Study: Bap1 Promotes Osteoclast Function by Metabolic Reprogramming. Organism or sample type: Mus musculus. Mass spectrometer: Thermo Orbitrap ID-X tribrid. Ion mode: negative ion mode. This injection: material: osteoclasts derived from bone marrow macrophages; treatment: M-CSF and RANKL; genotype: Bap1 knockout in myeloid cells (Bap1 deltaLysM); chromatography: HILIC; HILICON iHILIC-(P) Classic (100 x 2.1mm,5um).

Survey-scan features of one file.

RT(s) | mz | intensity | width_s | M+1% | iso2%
173 | 199.134 | 1.3e3 | 11 | - | -
173 | 133.992 | 1.3e3 | 23 | - | -
173 | 97.029 | 1.2e3 | 31 | - | -
173 | 168.066 | 1.2e3 | 20 | - | -
173 | 108.020 | 1.1e3 | 18 | - | -
173 | 131.091 | 1.1e3 | 11 | - | -
174 | 95.980 | 2.8e4 | 14 | - | -
174 | 74.025 | 1.5e4 | 11 | - | -
174 | 169.834 | 5.5e3 | 31 | - | -
174 | 136.863 | 3.4e3 | 9 | - | -
174 | 87.003 | 2.4e3 | 59 | - | -
174 | 281.054 | 2.4e3 | 15 | - | -
174 | 228.205 | 1.6e3 | 31 | - | -
174 | 279.048 | 1.5e3 | 9 | - | -
174 | 149.061 | 1.4e3 | 20 | - | -
176 | 76.970 | 3.2e4 | 18 | - | -
176 | 94.925 | 1.4e4 | 9 | - | -
176 | 170.024 | 4.1e3 | 22 | - | -
176 | 342.567 | 1.8e3 | 15 | - | -
176 | 172.021 | 1.7e3 | 14 | - | -
176 | 138.056 | 1.7e3 | 29 | - | -
176 | 125.061 | 1.6e3 | 16 | - | -
178 | 130.931 | 2.3e4 | 24 | - | -
178 | 132.900 | 1.8e4 | 38 | - | -
178 | 187.072 | 7.9e3 | 36 | - | -
178 | 244.094 | 3.1e3 | 24 | - | -
178 | 434.891 | 2.6e3 | 24 | - | -
178 | 233.103 | 2.4e3 | 80 | - | -
178 | 305.066 | 2.4e3 | 18 | - | -
178 | 153.868 | 2.3e3 | 18 | - | -
178 | 169.062 | 1.8e3 | 55 | - | -
178 | 283.068 | 1.8e3 | 18 | - | -
178 | 196.903 | 1.8e3 | 22 | - | -
180 | 167.837 | 6.3e3 | 38 | - | -
180 | 138.890 | 3.3e3 | 31 | - | -
180 | 171.832 | 2.1e3 | 26 | - | -
180 | 126.056 | 2.1e3 | 38 | - | -
180 | 254.882 | 2.0e3 | 25 | - | -
180 | 334.913 | 1.8e3 | 40 | - | -
180 | 172.842 | 1.7e3 | 16 | - | -
182 | 94.925 | 2.1e4 | 5 | - | -
182 | 260.918 | 2.3e3 | 37 | - | -
182 | 166.018 | 1.5e3 | 40 | - | -
182 | 219.087 | 1.4e3 | 15 | - | -
182 | 203.092 | 1.4e3 | 49 | - | -
182 | 146.036 | 1.4e3 | 35 | - | -
182 | 123.020 | 1.4e3 | 44 | - | -
182 | 156.057 | 1.4e3 | 27 | - | -
184 | 112.052 | 2.7e4 | 33 | - | -
184 | 132.868 | 2.2e4 | 18 | - | -
184 | 136.863 | 5.3e3 | 11 | - | -
184 | 286.912 | 5.0e3 | 49 | - | -
184 | 350.108 | 3.5e3 | 18 | - | -
184 | 185.057 | 2.4e3 | 42 | - | -
184 | 199.097 | 2.1e3 | 113 | - | -
184 | 187.061 | 2.0e3 | 47 | - | -
184 | 439.876 | 1.7e3 | 29 | - | -
184 | 205.072 | 1.6e3 | 29 | - | -
184 | 243.160 | 1.6e3 | 42 | - | -
184 | 131.036 | 1.2e3 | 33 | - | -
185 | 95.980 | 2.3e4 | 24 | - | -
185 | 91.030 | 2.2e4 | 13 | - | -
185 | 297.193 | 6.4e3 | 15 | - | -
185 | 315.905 | 2.2e3 | 37 | - | -
185 | 278.929 | 1.7e3 | 31 | - | -
185 | 151.040 | 1.5e3 | 24 | - | -
185 | 309.109 | 1.2e3 | 11 | - | -
187 | 162.042 | 1.8e4 | 16 | - | -
187 | 164.012 | 7.3e3 | 26 | - | -
187 | 232.925 | 6.7e3 | 46 | - | -
187 | 336.899 | 3.3e3 | 27 | - | -
187 | 440.874 | 3.1e3 | 24 | - | -
187 | 166.009 | 2.8e3 | 20 | - | -
187 | 288.909 | 2.7e3 | 31 | - | -
187 | 154.026 | 2.0e3 | 33 | - | -
187 | 484.880 | 2.0e3 | 24 | - | -
187 | 155.865 | 1.7e3 | 16 | - | -
189 | 126.905 | 1.5e4 | 29 | - | -
189 | 153.007 | 3.0e3 | 27 | - | -
189 | 119.036 | 2.9e3 | 16 | - | -
189 | 189.077 | 1.8e3 | 63 | - | -
189 | 213.077 | 1.5e3 | 49 | - | -
191 | 185.118 | 1.9e3 | 63 | - | -
191 | 135.020 | 1.9e3 | 37 | - | -
191 | 151.043 | 1.2e3 | 20 | - | -
193 | 132.954 | 1.7e4 | 18 | - | -
193 | 157.025 | 2.7e3 | 54 | - | -
193 | 229.108 | 1.6e3 | 24 | - | -
193 | 158.036 | 1.5e3 | 35 | - | -
193 | 213.113 | 1.2e3 | 43 | - | -
195 | 132.868 | 2.6e4 | 7 | - | -
195 | 332.916 | 1.9e4 | 40 | - | -
195 | 117.030 | 4.3e3 | 40 | - | -
195 | 621.320 | 3.9e3 | 15 | - | -
195 | 259.119 | 3.5e3 | 42 | - | -
195 | 229.048 | 3.4e3 | 24 | - | -
195 | 173.045 | 3.2e3 | 56 | - | -
195 | 291.145 | 2.3e3 | 42 | - | -
195 | 166.051 | 2.3e3 | 42 | - | -
195 | 118.030 | 2.2e3 | 53 | - | -
195 | 126.020 | 1.7e3 | 49 | - | -
195 | 197.068 | 1.7e3 | 73 | - | -
195 | 227.093 | 1.7e3 | 40 | - | -
195 | 212.928 | 1.7e3 | 46 | - | -
195 | 419.177 | 1.6e3 | 9 | - | -
195 | 247.119 | 1.6e3 | 51 | - | -
195 | 169.050 | 1.5e3 | 24 | - | -
195 | 199.007 | 1.5e3 | 33 | - | -
195 | 211.098 | 1.5e3 | 11 | - | -
195 | 152.046 | 1.2e3 | 38 | - | -
196 | 201.053 | 1.8e4 | 11 | 9 | 28
196 | 147.045 | 1.1e4 | 16 | - | -
196 | 199.038 | 6.3e3 | 15 | - | -
196 | 269.051 | 4.8e3 | 11 | - | -
196 | 257.925 | 4.4e3 | 46 | - | -
196 | 417.179 | 3.6e3 | 26 | - | -
196 | 161.082 | 2.4e3 | 27 | - | -
196 | 231.088 | 2.3e3 | 37 | - | -
196 | 133.051 | 2.2e3 | 90 | - | -
196 | 148.007 | 1.9e3 | 62 | - | -
196 | 289.130 | 1.6e3 | 42 | - | -
196 | 124.052 | 1.4e3 | 20 | - | -
196 | 728.158 | 1.2e3 | 15 | - | -
198 | 170.082 | 2.2e3 | 29 | - | -
198 | 164.076 | 2.1e3 | 13 | - | -
198 | 125.024 | 1.8e3 | 51 | - | -
198 | 118.900 | 1.3e3 | 47 | - | -
198 | 183.103 | 1.2e3 | 24 | - | -
198 | 94.013 | 1.2e3 | 9 | - | -
198 | 210.939 | 1.2e3 | 33 | - | -
200 | 155.083 | 1.8e3 | 17 | - | -
200 | 585.346 | 1.4e3 | 15 | - | -
200 | 436.889 | 1.3e3 | 37 | - | -
202 | 132.954 | 1.9e4 | 47 | - | -
202 | 185.022 | 1.6e4 | 20 | - | -
202 | 434.894 | 3.4e3 | 38 | - | -
202 | 265.148 | 2.0e3 | 29 | - | -
202 | 187.003 | 1.7e3 | 16 | - | -
202 | 363.574 | 1.7e3 | 31 | - | -
202 | 208.073 | 1.6e3 | 29 | - | -
204 | 200.048 | 2.0e4 | 27 | - | -
204 | 209.934 | 1.1e4 | 38 | - | -
204 | 264.057 | 5.7e3 | 13 | - | -
204 | 187.019 | 5.0e3 | 18 | - | -
204 | 226.083 | 4.1e3 | 15 | - | -
204 | 211.931 | 3.7e3 | 38 | - | -
204 | 153.007 | 3.3e3 | 18 | - | -
204 | 235.073 | 3.2e3 | 18 | - | -
204 | 108.020 | 3.2e3 | 29 | - | -
204 | 239.044 | 3.1e3 | 47 | - | -
204 | 131.957 | 3.0e3 | 29 | - | -
204 | 172.063 | 2.8e3 | 48 | - | -
204 | 399.272 | 2.0e3 | 22 | - | -
204 | 328.169 | 2.0e3 | 37 | - | -
204 | 174.056 | 1.8e3 | 24 | - | -
204 | 150.887 | 1.7e3 | 42 | - | -
204 | 174.060 | 1.7e3 | 13 | - | -
204 | 271.119 | 1.6e3 | 29 | - | -
204 | 233.924 | 1.2e3 | 13 | - | -
205 | 262.060 | 1.5e4 | 13 | - | -
205 | 175.061 | 3.5e3 | 44 | - | -
205 | 259.921 | 3.0e3 | 49 | - | -
205 | 235.954 | 1.9e3 | 42 | - | -
205 | 162.031 | 1.8e3 | 51 | - | -
205 | 115.030 | 1.8e3 | 71 | - | -
205 | 229.145 | 1.2e3 | 22 | - | -
207 | 116.928 | 2.3e4 | 9 | - | -
207 | 134.893 | 8.9e3 | 13 | - | -
207 | 714.336 | 2.1e3 | 15 | - | -
207 | 152.884 | 1.9e3 | 67 | - | -
209 | 132.868 | 3.1e4 | 18 | - | -
209 | 258.921 | 1.7e4 | 48 | - | -
209 | 202.045 | 1.6e4 | 22 | - | -
209 | 203.067 | 6.7e3 | 40 | - | -
209 | 313.908 | 5.4e3 | 42 | - | -
209 | 110.899 | 3.0e3 | 72 | - | -
209 | 356.915 | 2.3e3 | 33 | - | -
209 | 253.020 | 2.1e3 | 24 | - | -
209 | 342.567 | 1.8e3 | 11 | - | -
209 | 119.947 | 1.6e3 | 38 | - | -
211 | 93.010 | 3.3e4 | 27 | - | -
211 | 207.014 | 3.0e4 | 11 | - | -
211 | 163.007 | 2.2e4 | 13 | - | -
211 | 70.946 | 1.6e4 | 9 | - | -
211 | 224.028 | 1.5e4 | 13 | - | -
211 | 303.002 | 1.0e4 | 9 | - | -
211 | 198.017 | 6.2e3 | 11 | - | -
211 | 206.017 | 6.1e3 | 11 | - | -
211 | 261.001 | 4.2e3 | 13 | - | -
211 | 130.996 | 4.2e3 | 52 | - | -
211 | 205.075 | 3.9e3 | 20 | - | -
211 | 294.029 | 3.5e3 | 44 | - | -
211 | 262.998 | 2.4e3 | 9 | - | -
211 | 200.015 | 2.0e3 | 13 | - | -
211 | 435.894 | 2.0e3 | 38 | - | -
211 | 302.006 | 1.9e3 | 13 | - | -
211 | 328.998 | 1.6e3 | 9 | - | -
211 | 312.823 | 1.5e3 | 18 | - | -
213 | 157.027 | 3.3e4 | 13 | 4 | 34
213 | 121.051 | 3.1e4 | 13 | - | -
213 | 181.072 | 6.8e3 | 11 | - | -
213 | 226.024 | 2.5e3 | 16 | - | -
213 | 728.146 | 2.4e3 | 17 | - | -
213 | 251.095 | 2.1e3 | 7 | - | -
213 | 208.013 | 1.9e3 | 9 | - | -
213 | 153.067 | 1.5e3 | 53 | - | -
215 | 417.182 | 1.8e3 | 18 | - | -
215 | 330.156 | 1.2e3 | 9 | - | -
217 | 105.019 | 2.4e4 | 35 | - | -
217 | 116.004 | 1.5e3 | 15 | - | -
218 | 178.072 | 1.3e4 | 13 | - | -
218 | 402.269 | 6.0e3 | 9 | - | -
218 | 156.946 | 1.6e3 | 24 | - | -
218 | 159.031 | 1.5e3 | 15 | - | -
218 | 138.056 | 1.3e3 | 18 | - | -
220 | 102.056 | 6.4e3 | 22 | - | -
220 | 152.047 | 4.1e3 | 16 | - | -
220 | 404.269 | 4.1e3 | 9 | - | -
222 | 96.922 | 6.7e3 | 54 | - | -
222 | 621.315 | 5.8e3 | 7 | - | -
222 | 621.322 | 4.5e3 | 16 | - | -
224 | 135.030 | 3.7e4 | 22 | - | -
224 | 166.064 | 1.6e4 | 7 | - | -
224 | 179.054 | 2.2e3 | 67 | - | -
224 | 213.186 | 1.8e3 | 16 | - | -
226 | 105.019 | 3.2e4 | 9 | - | -
226 | 305.018 | 1.2e4 | 45 | - | -
226 | 267.084 | 9.4e3 | 12 | - | -
226 | 156.041 | 9.3e3 | 54 | - | -
226 | 504.138 | 6.0e3 | 32 | 35 | -
226 | 174.964 | 5.5e3 | 34 | - | -
226 | 242.176 | 4.7e3 | 20 | - | -
226 | 94.983 | 3.7e3 | 38 | - | -
226 | 409.021 | 3.5e3 | 12 | - | -
226 | 267.088 | 3.1e3 | 9 | - | -
226 | 98.974 | 2.9e3 | 37 | - | -
226 | 257.140 | 2.2e3 | 23 | - | -
226 | 151.051 | 2.1e3 | 83 | - | -
226 | 74.962 | 2.0e3 | 60 | - | -
226 | 207.072 | 1.9e3 | 45 | - | -
226 | 149.047 | 1.8e3 | 53 | - | -
226 | 186.077 | 1.7e3 | 25 | - | -
226 | 154.018 | 1.5e3 | 25 | - | -
226 | 179.057 | 1.4e3 | 18 | - | -
226 | 131.036 | 1.3e3 | 31 | - | -
227 | 132.868 | 3.2e4 | 27 | - | -
227 | 268.071 | 2.7e4 | 11 | - | -
227 | 196.065 | 2.3e4 | 78 | - | -
227 | 242.044 | 2.2e4 | 30 | - | -
227 | 173.057 | 2.1e4 | 49 | - | -
227 | 274.062 | 1.6e4 | 11 | - | -
227 | 332.916 | 1.6e4 | 25 | 16 | 10
227 | 169.098 | 1.3e4 | 51 | - | -
227 | 329.152 | 1.3e4 | 14 | - | -
227 | 571.127 | 1.2e4 | 11 | - | -
227 | 237.125 | 1.2e4 | 16 | 13 | -
227 | 276.059 | 1.1e4 | 11 | - | -
227 | 173.496 | 1.1e4 | 18 | - | -
227 | 136.863 | 9.3e3 | 65 | - | -
227 | 407.023 | 8.5e3 | 12 | - | -
227 | 134.074 | 8.3e3 | 11 | - | -
227 | 294.179 | 8.2e3 | 65 | - | -
227 | 155.046 | 7.7e3 | 62 | - | -
227 | 236.106 | 7.1e3 | 69 | - | -
227 | 178.064 | 6.4e3 | 11 | - | -
227 | 300.040 | 6.2e3 | 14 | - | -
227 | 304.047 | 5.9e3 | 11 | - | -
227 | 138.031 | 5.4e3 | 29 | - | -
227 | 330.069 | 4.8e3 | 12 | - | -
227 | 199.072 | 4.7e3 | 29 | - | -
227 | 330.167 | 4.2e3 | 16 | - | -
227 | 238.085 | 4.1e3 | 11 | - | -
227 | 331.150 | 4.1e3 | 9 | - | -
227 | 439.220 | 3.2e3 | 14 | - | -
227 | 371.047 | 2.9e3 | 11 | - | -
227 | 328.169 | 2.7e3 | 9 | - | -
227 | 223.029 | 2.6e3 | 34 | - | -
227 | 208.993 | 2.5e3 | 25 | - | -
227 | 306.044 | 2.4e3 | 7 | - | -
227 | 277.129 | 2.1e3 | 21 | - | -
227 | 229.108 | 2.0e3 | 11 | - | -
227 | 172.028 | 1.9e3 | 38 | - | -
227 | 138.860 | 1.9e3 | 61 | - | -
227 | 75.763 | 1.9e3 | 7 | - | -
227 | 129.031 | 1.8e3 | 18 | - | -
227 | 92.929 | 1.8e3 | 16 | - | -
227 | 124.052 | 1.7e3 | 9 | - | -
227 | 229.145 | 1.6e3 | 23 | - | -
227 | 341.137 | 1.5e3 | 23 | - | -
227 | 158.036 | 1.4e3 | 21 | - | -
229 | 94.925 | 3.2e4 | 16 | - | -
229 | 312.908 | 2.1e4 | 21 | - | -
229 | 824.380 | 1.4e4 | 9 | 44 | -
229 | 126.905 | 1.3e4 | 20 | - | -
229 | 252.942 | 1.2e4 | 30 | - | -
229 | 267.065 | 1.1e4 | 14 | - | -
229 | 374.238 | 1.0e4 | 11 | 26 | 71
229 | 314.905 | 9.1e3 | 27 | - | -
229 | 581.257 | 9.0e3 | 9 | 57 | -
229 | 329.922 | 9.0e3 | 21 | - | -
229 | 108.902 | 5.7e3 | 67 | - | -
229 | 311.912 | 5.0e3 | 25 | - | -
229 | 205.075 | 4.7e3 | 29 | - | -
229 | 267.062 | 4.4e3 | 11 | - | -
229 | 158.082 | 3.8e3 | 59 | - | -
229 | 199.954 | 3.7e3 | 27 | - | -
229 | 411.686 | 3.7e3 | 7 | - | -
229 | 449.024 | 3.3e3 | 16 | - | -
229 | 277.931 | 3.2e3 | 32 | - | -
229 | 253.942 | 2.9e3 | 20 | - | -
229 | 257.240 | 2.8e3 | 14 | - | -
229 | 245.103 | 2.8e3 | 12 | - | -
229 | 215.067 | 2.8e3 | 11 | - | -
229 | 166.009 | 2.7e3 | 27 | - | -
229 | 176.961 | 2.5e3 | 54 | - | -
229 | 273.135 | 2.4e3 | 12 | - | -
229 | 192.034 | 2.3e3 | 18 | - | -
229 | 136.071 | 2.3e3 | 12 | - | -
229 | 267.091 | 2.2e3 | 7 | - | -
229 | 201.088 | 2.2e3 | 25 | - | -
229 | 156.030 | 1.8e3 | 68 | - | -
229 | 134.943 | 1.7e3 | 38 | - | -
229 | 186.114 | 1.6e3 | 36 | - | -
229 | 126.020 | 1.5e3 | 23 | - | -
229 | 163.061 | 1.4e3 | 12 | - | -
231 | 246.057 | 3.7e4 | 74 | 7 | 34
231 | 198.954 | 3.1e4 | 32 | - | -
231 | 93.009 | 3.1e4 | 23 | - | -
231 | 168.061 | 2.0e4 | 25 | - | -
231 | 276.932 | 1.9e4 | 27 | - | -
231 | 91.030 | 1.4e4 | 21 | - | -
231 | 297.193 | 7.9e3 | 11 | - | -
231 | 320.092 | 6.8e3 | 14 | - | -
231 | 275.935 | 5.5e3 | 25 | - | -
231 | 356.915 | 3.2e3 | 25 | - | -
231 | 178.054 | 2.9e3 | 34 | - | -
231 | 80.975 | 2.8e3 | 62 | - | -
231 | 293.070 | 2.7e3 | 12 | - | -
231 | 319.241 | 2.7e3 | 27 | - | -
231 | 380.906 | 2.3e3 | 30 | - | -
231 | 265.095 | 2.1e3 | 11 | - | -
231 | 278.929 | 1.7e3 | 18 | - | -
231 | 184.061 | 1.7e3 | 14 | - | -
231 | 174.986 | 1.6e3 | 27 | - | -
231 | 212.929 | 1.5e3 | 21 | - | -
231 | 245.093 | 1.5e3 | 23 | - | -
232 | 854.393 | 1.1e4 | 7 | - | -
232 | 344.035 | 7.5e3 | 9 | - | -
232 | 460.175 | 7.0e3 | 12 | - | -
232 | 514.672 | 6.9e3 | 9 | - | -
232 | 199.038 | 6.9e3 | 11 | - | -
232 | 251.945 | 4.2e3 | 29 | - | -
232 | 515.680 | 4.0e3 | 9 | 60 | -
232 | 134.061 | 2.8e3 | 55 | - | -
232 | 185.093 | 2.7e3 | 40 | - | -
232 | 84.020 | 1.8e3 | 20 | - | -
232 | 70.947 | 1.5e3 | 27 | - | -
234 | 89.025 | 2.6e4 | 7 | - | -
234 | 254.698 | 1.3e4 | 11 | - | -
234 | 501.664 | 6.9e3 | 9 | 71 | -
234 | 217.030 | 3.6e3 | 20 | - | -
236 | 215.033 | 1.1e4 | 21 | - | -
236 | 595.144 | 8.2e3 | 11 | - | -
236 | 315.023 | 2.9e3 | 13 | - | -
236 | 144.020 | 1.4e3 | 51 | - | -
236 | 500.660 | 1.2e3 | 9 | - | -
238 | 70.946 | 3.6e4 | 14 | - | -
238 | 72.943 | 2.9e4 | 13 | - | -
238 | 140.976 | 1.6e4 | 23 | - | -
238 | 288.779 | 7.6e3 | 34 | - | -
238 | 195.976 | 6.6e3 | 23 | - | -
238 | 123.949 | 6.2e3 | 20 | - | -
238 | 144.970 | 5.5e3 | 25 | - | -
238 | 74.940 | 5.4e3 | 22 | - | -
238 | 254.939 | 5.1e3 | 30 | - | -
238 | 193.979 | 4.6e3 | 27 | - | -
238 | 320.162 | 2.6e3 | 13 | - | -
238 | 231.046 | 2.5e3 | 14 | - | -
238 | 150.889 | 1.5e3 | 14 | - | -
238 | 161.082 | 1.5e3 | 16 | - | -
240 | 229.049 | 7.3e3 | 18 | - | -
240 | 197.958 | 7.1e3 | 30 | - | -
240 | 342.598 | 5.5e3 | 11 | - | -
240 | 132.946 | 4.3e3 | 32 | - | -
240 | 253.095 | 2.3e3 | 21 | - | -
240 | 355.918 | 1.5e3 | 14 | - | -
242 | 350.109 | 1.9e4 | 13 | 12 | -
242 | 685.194 | 1.5e4 | 20 | - | -
242 | 87.973 | 1.3e4 | 22 | - | -
242 | 266.090 | 1.2e4 | 13 | - | -
242 | 256.094 | 1.1e4 | 9 | - | -
242 | 447.209 | 4.1e3 | 13 | - | -
242 | 200.951 | 2.6e3 | 29 | - | -
243 | 686.137 | 2.9e4 | 7 | - | -
243 | 342.567 | 2.6e4 | 7 | 23 | -
243 | 182.057 | 1.9e4 | 9 | - | -
243 | 128.999 | 5.6e3 | 23 | - | -
243 | 141.020 | 3.9e3 | 20 | - | -
243 | 386.086 | 3.8e3 | 9 | - | -
243 | 326.072 | 2.1e3 | 9 | - | -
